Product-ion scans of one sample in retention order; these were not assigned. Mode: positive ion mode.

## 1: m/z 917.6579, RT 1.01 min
<mz>551.263 552.269 553.272 565.245 566.244 579.258 580.265 606.248 607.251 639.279 640.279 830.567 831.578 886.548</mz>
<intensity>100 77 23 5 6 18 9 7 9 31 9 13 6 6</intensity>

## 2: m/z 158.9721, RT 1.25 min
<mz>97.967 97.994 98.990 99.991 106.999 107.996 108.994 116.004 120.992 134.979 137.002 137.997 146.006 147.001</mz>
<intensity>7 66 25 8 100 14 12 68 7 8 45 12 38 7</intensity>

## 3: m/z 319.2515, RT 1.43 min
<mz>116.964 137.003 140.963 160.133 162.972 164.979 180.982 198.997 209.976 238.943 240.985 242.987 258.996 279.052</mz>
<intensity>6 6 5 6 100 9 13 6 13 6 69 11 9 7</intensity>

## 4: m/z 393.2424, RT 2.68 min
<mz>149.022 150.023 160.889 167.030 180.076 187.967 213.037 236.060 261.196 267.030 273.712 275.995 295.116 351.045</mz>
<intensity>82 82 78 84 91 78 86 84 78 98 87 98 100 84</intensity>

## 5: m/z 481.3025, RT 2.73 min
<mz>127.075 164.915 166.904 175.114 185.024 204.882 277.108 281.127 310.986 314.093 321.055 375.052 441.289 479.158</mz>
<intensity>63 59 80 58 58 64 58 100 60 68 64 59 77 60</intensity>

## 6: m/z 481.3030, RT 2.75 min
<mz>130.981 211.061 216.976 225.106 261.113 269.119 279.122 279.175 327.984 374.128 401.152 404.190 425.284 463.052</mz>
<intensity>58 57 75 100 70 72 87 60 60 67 60 79 85 58</intensity>

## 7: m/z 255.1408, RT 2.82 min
<mz>123.082 139.041 139.113 175.046 177.085 178.944 184.045 196.958 209.116 213.078 235.138 237.113 237.147 253.103</mz>
<intensity>20 19 28 17 25 61 22 29 30 30 18 19 20 100</intensity>

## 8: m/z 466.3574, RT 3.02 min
<mz>109.105 133.104 158.078 189.124 209.137 227.181 337.249 338.254 412.283 413.284 414.292 430.292 431.297 448.311</mz>
<intensity>12 15 13 14 20 18 22 16 100 29 18 38 24 15</intensity>

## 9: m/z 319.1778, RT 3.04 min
<mz>109.063 162.974 163.088 165.124 177.092 180.983 240.987 247.134 249.142 258.992 259.086 301.177 317.132 317.178</mz>
<intensity>8 100 8 7 7 13 67 7 9 9 10 9 12 12</intensity>

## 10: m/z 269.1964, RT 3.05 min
<mz>123.118 133.062 135.045 135.071 163.073 177.127 189.128 190.115 191.111 191.140 193.117 201.046 213.133 231.139</mz>
<intensity>9 11 9 9 12 15 11 9 8 34 100 9 14 10</intensity>

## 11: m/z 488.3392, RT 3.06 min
<mz>155.000 191.142 210.032 221.037 265.134 273.123 291.151 361.125 381.170 381.248 409.179 414.274 446.871 470.287</mz>
<intensity>44 41 49 41 55 53 52 45 44 48 43 53 42 100</intensity>

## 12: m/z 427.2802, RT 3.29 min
<mz>116.968 120.079 135.118 159.037 203.102 245.111 247.129 248.134 280.127 289.142 292.127 317.095 401.084 425.215</mz>
<intensity>8 8 10 8 23 11 100 22 8 7 8 7 7 8</intensity>

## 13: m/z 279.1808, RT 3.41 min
<mz>101.003 108.008 109.063 117.080 125.999 145.996 162.971 191.008 193.062 201.130 203.102 204.104 213.078 261.149</mz>
<intensity>11 8 9 7 8 7 10 7 7 7 100 17 7 18</intensity>

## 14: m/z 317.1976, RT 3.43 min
<mz>109.100 145.095 145.968 162.071 162.973 166.132 167.005 180.985 208.093 240.944 240.986 241.986 287.034 315.224</mz>
<intensity>10 12 10 13 100 11 10 27 12 12 60 10 11 27</intensity>

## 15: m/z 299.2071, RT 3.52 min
<mz>136.041 141.003 151.115 166.063 179.965 217.082 217.109 219.007 219.101 220.001 223.127 231.133 257.227 281.108</mz>
<intensity>64 58 59 69 99 78 69 58 62 76 96 100 63 68</intensity>

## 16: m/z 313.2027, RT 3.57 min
<mz>127.111 135.086 160.050 193.051 215.040 234.973 247.162 267.021 270.957 285.149 302.774 304.136 311.158 311.240</mz>
<intensity>43 40 42 44 44 43 47 49 50 43 45 46 100 50</intensity>

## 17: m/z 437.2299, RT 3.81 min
<mz>133.058 143.093 143.114 155.035 162.979 165.097 189.090 199.961 201.088 207.067 235.107 361.160 397.200 435.232</mz>
<intensity>38 46 35 38 39 35 51 35 34 34 41 100 38 68</intensity>

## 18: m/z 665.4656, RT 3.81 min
<mz>121.032 145.119 181.088 215.104 309.126 313.184 329.184 373.198 383.163 387.084 415.256 526.475 542.249 635.225</mz>
<intensity>57 53 54 71 100 99 63 55 58 71 53 63 54 59</intensity>

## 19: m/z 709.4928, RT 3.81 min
<mz>189.057 227.103 278.206 315.195 346.123 375.173 382.116 383.233 388.189 388.436 402.085 437.193 438.210 706.147</mz>
<intensity>96 89 84 98 82 86 84 100 84 91 88 95 84 82</intensity>

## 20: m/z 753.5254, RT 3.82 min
<mz>127.943 148.005 239.109 253.069 321.216 420.970 437.265 438.189 475.268 490.305 524.663 546.818 570.205 691.737</mz>
<intensity>75 100 79 89 84 90 97 90 95 95 95 75 77 97</intensity>

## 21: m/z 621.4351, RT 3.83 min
<mz>111.082 135.120 215.105 236.054 330.184 349.203 365.192 366.958 463.244 533.135 552.473 569.935 578.978 619.302</mz>
<intensity>56 54 52 56 82 84 52 53 59 60 51 52 51 100</intensity>

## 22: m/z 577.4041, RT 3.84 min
<mz>138.095 149.094 153.086 156.090 205.082 238.943 287.199 331.168 347.042 347.172 440.079 535.389 537.168 546.209</mz>
<intensity>87 85 80 90 85 82 75 75 77 88 77 95 100 95</intensity>

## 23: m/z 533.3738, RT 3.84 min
<mz>105.072 110.111 207.141 213.130 220.048 224.069 247.105 319.158 367.057 449.045 489.283 491.271 508.534 531.295</mz>
<intensity>62 62 52 51 64 68 49 51 50 61 50 54 56 100</intensity>

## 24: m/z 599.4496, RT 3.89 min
<mz>133.083 177.109 184.164 185.152 186.155 195.009 204.074 229.186 285.163 289.112 347.153 435.237 437.192 533.335</mz>
<intensity>26 23 10 100 14 11 11 11 16 10 12 11 14 18</intensity>

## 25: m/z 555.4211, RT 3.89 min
<mz>134.088 148.119 185.152 186.157 262.085 281.078 304.237 345.180 350.856 384.153 396.296 405.184 431.492 438.710</mz>
<intensity>10 11 100 18 10 10 15 11 11 12 12 10 12 12</intensity>

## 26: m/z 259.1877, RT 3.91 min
<mz>162.972 170.067 174.137 176.075 178.955 179.959 180.944 181.122 187.071 197.973 211.070 215.177 257.154 257.186</mz>
<intensity>53 38 44 39 68 55 52 100 39 51 39 51 46 78</intensity>

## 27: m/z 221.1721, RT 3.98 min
<mz>119.087 123.090 133.100 135.973 148.046 149.023 151.075 162.136 162.973 164.073 168.053 219.006 219.095 219.176</mz>
<intensity>67 93 88 66 77 70 90 82 85 70 65 77 100 92</intensity>

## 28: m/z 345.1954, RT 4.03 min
<mz>150.100 165.092 191.071 213.133 220.110 225.092 229.090 249.080 268.076 269.192 271.126 276.102 343.185 343.231</mz>
<intensity>76 83 80 71 77 86 71 79 94 81 100 91 93 74</intensity>

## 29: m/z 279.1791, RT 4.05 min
<mz>121.099 122.067 137.093 147.010 160.123 164.152 165.965 170.103 203.032 203.103 204.105 208.093 277.143 277.173</mz>
<intensity>30 30 30 30 37 34 28 28 31 61 41 30 30 100</intensity>

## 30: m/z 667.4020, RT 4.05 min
<mz>123.050 207.133 268.076 283.093 345.165 346.167 347.177 354.864 374.302 420.876 423.190 430.174 529.204 665.399</mz>
<intensity>9 9 12 9 100 27 10 9 9 10 9 10 10 18</intensity>

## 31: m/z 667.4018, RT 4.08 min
<mz>158.960 236.109 238.956 255.090 259.053 269.009 277.184 327.135 345.165 346.169 348.991 373.229 397.093 667.409</mz>
<intensity>13 13 10 9 10 10 12 10 100 26 9 9 10 10</intensity>

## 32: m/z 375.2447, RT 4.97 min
<mz>95.085 151.076 158.962 161.135 165.128 167.044 219.107 228.120 279.072 285.163 299.211 300.124 361.174 373.222</mz>
<intensity>74 68 68 75 68 72 74 71 75 71 69 72 74 100</intensity>

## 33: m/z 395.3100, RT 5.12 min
<mz>163.106 164.980 175.020 201.131 225.009 251.098 294.200 316.136 353.056 356.215 357.151 362.038 380.186 393.214</mz>
<intensity>63 61 75 75 63 68 73 68 85 63 75 61 65 100</intensity>

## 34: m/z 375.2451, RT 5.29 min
<mz>120.907 131.082 199.998 202.041 228.987 249.247 255.236 271.158 273.145 288.916 297.184 304.084 344.083 369.153</mz>
<intensity>40 38 39 53 44 43 40 39 53 82 100 50 38 40</intensity>

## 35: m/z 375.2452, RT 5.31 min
<mz>95.049 177.122 191.146 203.106 205.114 225.038 257.144 287.090 303.218 303.946 305.899 328.032 343.223 373.144</mz>
<intensity>48 45 43 47 100 51 72 44 45 53 49 44 45 45</intensity>

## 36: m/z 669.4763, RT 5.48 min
<mz>143.083 231.076 238.980 277.164 311.089 326.175 337.105 454.786 514.611 541.022 556.330 565.038 600.791 628.243</mz>
<intensity>82 79 78 100 70 75 76 84 98 97 85 76 81 70</intensity>

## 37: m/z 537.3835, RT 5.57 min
<mz>140.081 143.057 165.125 193.137 195.097 231.127 263.065 296.035 352.009 400.363 499.273 511.533 525.050 535.310</mz>
<intensity>62 64 72 88 68 64 82 64 64 75 66 63 63 100</intensity>

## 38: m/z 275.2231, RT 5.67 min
<mz>111.080 112.083 123.079 135.076 145.116 165.123 176.119 181.121 182.123 191.142 192.145 197.020 217.155 273.178</mz>
<intensity>24 9 13 12 7 8 9 42 12 100 43 8 11 8</intensity>

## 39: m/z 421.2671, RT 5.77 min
<mz>109.065 151.076 184.983 214.075 231.172 321.142 325.008 330.180 352.887 361.062 393.192 401.132 413.758 419.243</mz>
<intensity>74 70 69 80 66 80 72 100 68 77 66 69 68 80</intensity>

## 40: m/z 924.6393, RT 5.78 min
<mz>279.099 297.938 305.091 317.131 330.126 339.157 485.233 489.257 569.099 677.987 789.986 800.238 922.011 923.011</mz>
<intensity>4 3 4 3 3 4 3 3 3 6 5 3 100 32</intensity>

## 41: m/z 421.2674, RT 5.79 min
<mz>139.105 175.903 197.029 207.137 249.765 262.230 266.040 279.096 321.168 324.144 327.401 341.174 341.217 355.138</mz>
<intensity>77 84 73 100 90 76 76 73 84 77 74 87 74 74</intensity>

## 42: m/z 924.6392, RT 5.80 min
<mz>119.011 147.971 351.998 420.072 565.956 665.198 677.990 679.481 699.768 735.279 789.984 920.524 922.011 923.011</mz>
<intensity>3 3 4 4 5 4 5 4 4 3 5 4 100 19</intensity>

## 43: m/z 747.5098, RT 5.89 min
<mz>127.121 163.111 204.105 291.146 313.163 385.387 396.091 443.228 453.285 472.275 584.994 695.879 745.155 745.318</mz>
<intensity>96 91 91 94 91 89 91 89 91 94 89 87 93 100</intensity>

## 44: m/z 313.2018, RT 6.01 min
<mz>109.063 131.039 175.953 185.095 189.052 199.009 215.137 221.918 233.153 242.048 251.101 254.090 273.182 293.139</mz>
<intensity>100 74 68 74 64 69 65 78 76 65 65 68 92 72</intensity>

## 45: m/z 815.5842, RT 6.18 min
<mz>177.019 221.070 277.155 309.179 315.192 319.133 360.215 383.261 517.034 521.255 597.503 773.417 795.674 801.415</mz>
<intensity>57 64 73 64 58 68 69 74 57 100 73 64 74 82</intensity>

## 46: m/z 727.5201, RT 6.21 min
<mz>166.122 193.043 205.090 227.103 270.107 290.915 300.155 314.214 315.195 335.128 430.781 433.252 477.423 680.078</mz>
<intensity>74 77 69 78 75 82 75 71 71 74 69 100 69 83</intensity>

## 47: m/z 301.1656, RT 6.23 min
<mz>119.968 139.075 152.117 176.040 179.036 196.119 220.931 223.947 236.927 254.090 258.277 260.866 276.158 299.198</mz>
<intensity>16 15 17 15 16 16 17 18 18 21 27 17 17 100</intensity>

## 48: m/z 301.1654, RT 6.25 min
<mz>126.948 167.116 175.143 192.938 215.180 219.134 220.943 229.117 251.978 257.099 259.136 279.113 299.196 299.303</mz>
<intensity>9 9 10 8 8 8 9 8 9 8 8 8 100 19</intensity>

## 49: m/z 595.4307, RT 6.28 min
<mz>106.951 108.090 135.079 203.100 227.064 299.190 301.142 315.188 319.125 322.247 326.113 440.818 537.297 593.320</mz>
<intensity>49 47 57 52 49 52 75 100 52 58 49 51 47 53</intensity>

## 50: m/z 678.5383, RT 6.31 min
<mz>138.109 149.021 232.090 235.095 243.123 243.940 278.182 292.243 301.143 320.841 340.790 443.156 457.221 498.815</mz>
<intensity>73 60 66 74 60 70 81 70 100 71 76 61 63 60</intensity>

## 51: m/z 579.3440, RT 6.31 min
<mz>109.065 139.161 162.109 299.196 300.204 301.139 302.142 303.147 357.135 397.188 424.119 424.250 435.855 538.169</mz>
<intensity>6 5 6 41 10 100 32 10 6 7 6 6 6 6</intensity>

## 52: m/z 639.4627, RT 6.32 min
<mz>183.104 199.101 248.133 287.149 331.204 348.196 361.207 365.039 371.171 553.300 570.044 588.595 636.238 637.337</mz>
<intensity>63 71 64 66 63 63 75 66 68 75 75 64 100 96</intensity>

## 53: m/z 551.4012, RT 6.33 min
<mz>98.979 192.082 195.011 231.088 243.133 251.066 287.152 304.143 355.145 372.187 418.878 425.219 461.277 549.270</mz>
<intensity>83 77 85 88 83 78 78 82 78 83 82 82 88 100</intensity>

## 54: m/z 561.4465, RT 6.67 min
<mz>105.070 139.074 173.093 193.082 193.162 220.936 267.200 317.177 342.810 395.010 426.821 438.810 524.814 558.373</mz>
<intensity>100 80 80 81 72 95 67 77 73 63 64 66 66 64</intensity>

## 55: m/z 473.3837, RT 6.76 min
<mz>116.867 143.081 191.148 200.945 214.131 279.009 312.206 319.218 363.100 366.912 390.887 396.173 398.208 471.300</mz>
<intensity>64 50 66 58 70 61 70 51 76 51 59 53 51 100</intensity>

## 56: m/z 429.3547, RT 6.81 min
<mz>210.968 250.099 275.937 290.989 309.095 315.188 389.029 395.192 405.200 411.704 418.910 426.254 426.749 427.240</mz>
<intensity>28 28 27 28 31 28 27 29 35 32 32 27 34 100</intensity>

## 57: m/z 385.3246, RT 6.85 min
<mz>105.068 109.100 145.097 161.094 204.953 215.037 243.915 251.148 270.309 272.138 305.199 331.157 342.073 383.046</mz>
<intensity>70 60 53 100 65 72 58 70 60 58 54 54 67 69</intensity>

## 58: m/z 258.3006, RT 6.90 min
<mz>125.089 133.104 166.165 170.007 177.936 179.959 188.989 199.053 213.081 220.109 226.117 233.195 239.183 256.294</mz>
<intensity>72 72 80 70 72 78 77 70 84 72 69 100 83 95</intensity>

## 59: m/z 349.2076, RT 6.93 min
<mz>95.062 220.940 249.067 266.914 269.903 270.316 274.144 282.899 283.163 291.162 295.200 319.143 346.201 346.238</mz>
<intensity>27 27 31 30 28 100 28 31 27 30 30 31 27 28</intensity>

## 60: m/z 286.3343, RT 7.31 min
<mz>145.099 147.033 191.005 193.189 196.049 213.130 220.935 235.198 240.110 241.064 268.302 275.206 284.287 284.330</mz>
<intensity>18 24 16 17 19 25 23 18 17 20 29 17 33 100</intensity>

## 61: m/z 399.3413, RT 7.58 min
<mz>152.112 192.938 247.168 254.061 268.128 275.157 281.111 286.305 301.252 301.929 303.893 333.283 384.040 397.743</mz>
<intensity>58 56 53 56 63 59 57 100 56 74 51 64 67 52</intensity>

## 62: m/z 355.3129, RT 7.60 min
<mz>167.005 183.064 230.157 241.996 277.214 280.201 288.920 291.896 293.255 294.042 303.675 311.886 314.306 353.207</mz>
<intensity>56 54 71 71 71 62 79 56 63 55 70 54 67 100</intensity>

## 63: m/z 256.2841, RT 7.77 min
<mz>97.099 102.090 116.856 118.055 122.098 137.096 158.964 179.956 189.172 194.939 213.133 224.137 237.184 243.049</mz>
<intensity>75 85 68 93 75 75 72 72 85 77 72 87 77 100</intensity>

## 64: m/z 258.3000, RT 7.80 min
<mz>95.054 123.120 133.083 170.053 171.114 178.992 181.991 223.131 226.183 235.181 239.092 240.274 249.838 256.263</mz>
<intensity>8 9 8 8 7 9 8 8 9 8 7 8 8 100</intensity>

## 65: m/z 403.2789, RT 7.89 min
<mz>97.069 145.071 165.123 177.090 183.126 183.158 187.109 205.119 221.112 222.115 247.132 276.171 401.228 401.271</mz>
<intensity>44 40 61 62 40 34 100 79 93 57 60 83 40 42</intensity>

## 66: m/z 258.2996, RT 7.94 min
<mz>111.118 136.117 138.093 145.128 155.973 159.117 164.150 175.146 201.153 215.028 218.065 220.211 256.260 256.299</mz>
<intensity>27 25 27 29 26 57 53 29 26 26 27 54 100 26</intensity>

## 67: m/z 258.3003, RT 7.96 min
<mz>95.085 101.040 105.072 158.922 161.133 163.152 197.077 198.108 212.135 215.201 241.265 256.130 256.262 256.298</mz>
<intensity>47 43 34 44 43 40 43 44 40 35 64 36 100 87</intensity>

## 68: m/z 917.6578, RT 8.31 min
<mz>158.965 173.056 226.952 304.890 371.179 430.901 452.269 551.262 552.267 583.407 639.295 663.383 664.752 789.980</mz>
<intensity>71 67 81 71 70 70 67 86 81 89 100 73 76 79</intensity>

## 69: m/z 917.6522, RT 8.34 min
<mz>226.953 257.042 286.913 299.036 376.215 376.315 491.761 523.245 539.278 551.259 563.322 640.292 883.938 887.563</mz>
<intensity>93 64 63 64 60 61 64 69 96 100 63 71 60 67</intensity>

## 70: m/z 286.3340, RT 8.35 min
<mz>98.100 113.058 113.098 127.154 197.180 220.937 226.956 235.123 246.112 268.298 279.129 283.884 284.247 284.294</mz>
<intensity>39 29 32 29 45 100 48 29 31 30 32 43 34 71</intensity>

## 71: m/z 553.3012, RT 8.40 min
<mz>228.085 281.936 298.853 302.210 338.165 402.226 425.268 462.822 469.240 473.686 497.484 517.844 550.473 551.351</mz>
<intensity>70 79 71 71 71 71 79 71 84 79 73 81 73 100</intensity>

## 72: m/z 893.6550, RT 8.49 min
<mz>108.053 137.010 181.088 181.120 226.953 229.120 301.183 321.137 335.295 349.940 572.841 593.257 754.769 889.491</mz>
<intensity>68 71 70 94 100 76 68 92 71 91 70 71 85 97</intensity>

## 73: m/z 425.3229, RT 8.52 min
<mz>149.016 203.197 220.933 221.932 227.067 252.870 263.124 272.943 284.696 288.923 361.205 383.218 406.178 423.767</mz>
<intensity>24 19 30 21 22 24 20 24 27 100 20 23 28 23</intensity>

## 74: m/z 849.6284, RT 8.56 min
<mz>185.075 221.115 227.952 279.039 279.242 292.921 303.120 323.148 334.122 378.166 389.857 398.037 754.801 764.867</mz>
<intensity>81 74 83 72 98 72 76 100 79 76 86 76 83 81</intensity>

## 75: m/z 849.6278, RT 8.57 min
<mz>113.058 202.052 243.934 268.946 281.147 288.925 362.916 402.265 411.170 451.156 559.318 577.891 615.937 770.004</mz>
<intensity>74 86 81 100 75 75 74 74 79 72 81 75 93 81</intensity>

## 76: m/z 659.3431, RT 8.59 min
<mz>127.024 133.980 160.963 226.949 391.168 410.787 424.905 452.696 494.562 496.161 546.241 559.238 603.349 657.271</mz>
<intensity>65 68 68 65 89 72 71 64 67 79 65 64 65 100</intensity>

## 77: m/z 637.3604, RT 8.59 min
<mz>158.968 161.127 220.937 226.945 337.025 393.081 394.090 424.890 469.127 525.178 526.178 581.243 582.253 583.243</mz>
<intensity>42 24 23 33 63 99 35 29 33 76 28 100 27 44</intensity>

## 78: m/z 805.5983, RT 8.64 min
<mz>159.118 163.073 191.151 226.948 233.159 258.158 261.065 297.217 320.984 336.141 695.631 722.786 801.494 801.559</mz>
<intensity>74 71 78 68 78 72 78 69 69 66 75 71 74 100</intensity>

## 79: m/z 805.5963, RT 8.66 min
<mz>200.956 204.148 226.948 306.160 307.174 347.153 514.986 558.100 577.533 605.281 637.655 692.062 711.663 802.567</mz>
<intensity>72 75 100 72 71 79 69 75 76 76 78 78 74 92</intensity>

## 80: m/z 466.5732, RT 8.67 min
<mz>136.059 136.917 165.123 219.139 225.794 229.111 240.271 246.115 252.120 273.147 291.108 340.945 361.133 463.781</mz>
<intensity>100 60 80 64 59 74 61 70 77 66 73 74 63 60</intensity>

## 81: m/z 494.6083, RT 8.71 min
<mz>125.093 171.036 185.016 219.063 223.099 226.947 283.264 288.919 298.141 310.833 329.186 350.264 362.923 428.417</mz>
<intensity>41 43 39 36 42 100 37 94 37 36 42 46 67 40</intensity>

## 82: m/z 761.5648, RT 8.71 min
<mz>107.964 161.094 188.123 195.000 205.046 205.076 226.949 288.918 292.903 511.333 644.810 705.771 717.621 758.918</mz>
<intensity>68 85 78 76 100 71 73 70 81 75 70 75 75 81</intensity>

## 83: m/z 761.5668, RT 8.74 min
<mz>128.951 147.080 161.059 226.948 285.123 288.919 294.934 337.097 355.115 552.310 557.790 647.963 663.408 757.486</mz>
<intensity>42 40 39 80 47 100 40 37 37 48 48 46 39 45</intensity>

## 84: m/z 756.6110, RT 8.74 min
<mz>124.118 180.804 185.150 186.156 224.096 229.111 314.161 353.231 364.849 488.879 621.417 625.193 681.330 753.501</mz>
<intensity>26 25 100 28 27 25 27 27 35 24 29 27 31 30</intensity>

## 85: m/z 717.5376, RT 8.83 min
<mz>175.120 315.195 379.944 409.204 442.310 450.835 454.387 475.268 525.101 549.489 646.125 678.390 704.915 714.513</mz>
<intensity>46 47 49 49 46 55 52 46 56 100 48 50 46 47</intensity>

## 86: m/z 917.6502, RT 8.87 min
<mz>158.967 203.049 317.138 337.189 352.909 388.836 411.017 507.224 551.266 568.999 635.129 791.009 901.824 915.561</mz>
<intensity>68 67 64 77 70 70 64 64 100 70 68 64 77 89</intensity>

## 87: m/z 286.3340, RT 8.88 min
<mz>70.947 137.103 149.133 158.884 165.130 195.974 197.806 220.931 226.078 244.270 259.084 268.294 284.291 284.331</mz>
<intensity>26 26 20 25 28 22 22 31 19 21 19 18 100 28</intensity>

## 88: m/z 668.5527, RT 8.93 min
<mz>128.951 151.110 185.152 223.110 249.171 263.136 350.129 409.155 417.225 446.442 537.038 641.333 651.467 665.462</mz>
<intensity>30 30 100 36 32 42 31 31 33 35 32 50 33 33</intensity>

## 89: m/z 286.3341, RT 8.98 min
<mz>74.067 284.294</mz>
<intensity>3 100</intensity>

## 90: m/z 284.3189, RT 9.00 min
<mz>73.978 100.100 107.087 152.862 158.157 188.981 205.053 216.934 258.979 268.302 270.014 272.203 274.131 282.275</mz>
<intensity>48 53 62 47 62 56 47 52 56 100 51 55 54 55</intensity>

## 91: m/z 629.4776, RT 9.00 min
<mz>156.993 220.934 221.935 226.950 273.156 287.064 310.885 396.704 424.898 471.298 492.828 584.805 625.874 626.482</mz>
<intensity>63 48 53 100 48 57 56 48 56 58 54 48 53 56</intensity>

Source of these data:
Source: Cyanobacteria
Mass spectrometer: maXis
Preparation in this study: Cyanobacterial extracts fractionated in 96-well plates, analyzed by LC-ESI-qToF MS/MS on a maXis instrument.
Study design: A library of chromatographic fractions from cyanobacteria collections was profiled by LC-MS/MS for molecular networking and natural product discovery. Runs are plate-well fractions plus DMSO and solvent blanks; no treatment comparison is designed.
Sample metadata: method: LC-ESI-qToF MS/MS, maXis
Data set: Cyanobacteria
Repository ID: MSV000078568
